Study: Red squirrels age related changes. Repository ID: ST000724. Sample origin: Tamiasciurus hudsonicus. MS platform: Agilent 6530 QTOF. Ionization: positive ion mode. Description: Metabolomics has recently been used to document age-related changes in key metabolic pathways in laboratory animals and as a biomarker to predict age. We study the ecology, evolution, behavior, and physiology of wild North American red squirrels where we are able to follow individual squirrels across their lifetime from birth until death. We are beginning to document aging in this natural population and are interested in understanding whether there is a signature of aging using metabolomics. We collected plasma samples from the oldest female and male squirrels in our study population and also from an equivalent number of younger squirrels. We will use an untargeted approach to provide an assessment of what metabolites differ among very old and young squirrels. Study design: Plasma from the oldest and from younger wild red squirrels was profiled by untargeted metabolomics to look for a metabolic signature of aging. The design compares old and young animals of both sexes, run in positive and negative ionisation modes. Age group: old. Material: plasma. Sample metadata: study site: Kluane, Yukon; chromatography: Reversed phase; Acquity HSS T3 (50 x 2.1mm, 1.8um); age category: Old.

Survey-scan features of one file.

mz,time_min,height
420.774,24.04,6.8e3
116.986,24.04,6.8e3
899.720,24.04,6.4e3
167.010,24.04,5.5e3
98.962,24.04,3.7e3
655.487,24.04,3.4e3
718.540,24.04,1.0e4
740.523,24.04,5.5e3
810.575,24.04,4.4e3
840.549,24.04,3.4e3
854.589,24.04,3.3e3
790.550,24.04,3.2e3
848.577,24.05,1.6e4
589.247,24.05,6.4e3
476.315,24.06,7.5e3
752.042,24.07,5.5e3
741.530,24.07,3.1e3
749.035,24.08,7.5e3
399.764,24.08,4.6e3
759.027,24.08,3.0e3
380.251,24.09,1.7e4
776.576,24.09,6.3e3
379.251,24.09,4.9e3
731.533,24.09,1.3e4
381.251,24.09,8.7e3
728.034,24.09,3.6e3
731.033,24.09,3.5e3
184.073,24.09,3.3e3
401.763,24.10,1.1e4
397.264,24.10,4.4e3
380.752,24.11,7.7e3
798.507,24.12,1.3e4
787.532,24.12,5.8e3
846.558,24.13,1.5e4
728.555,24.13,1.4e4
852.552,24.13,1.0e4
831.569,24.14,8.6e3
783.535,24.14,5.1e3
750.539,24.14,4.6e3
844.523,24.14,3.0e3
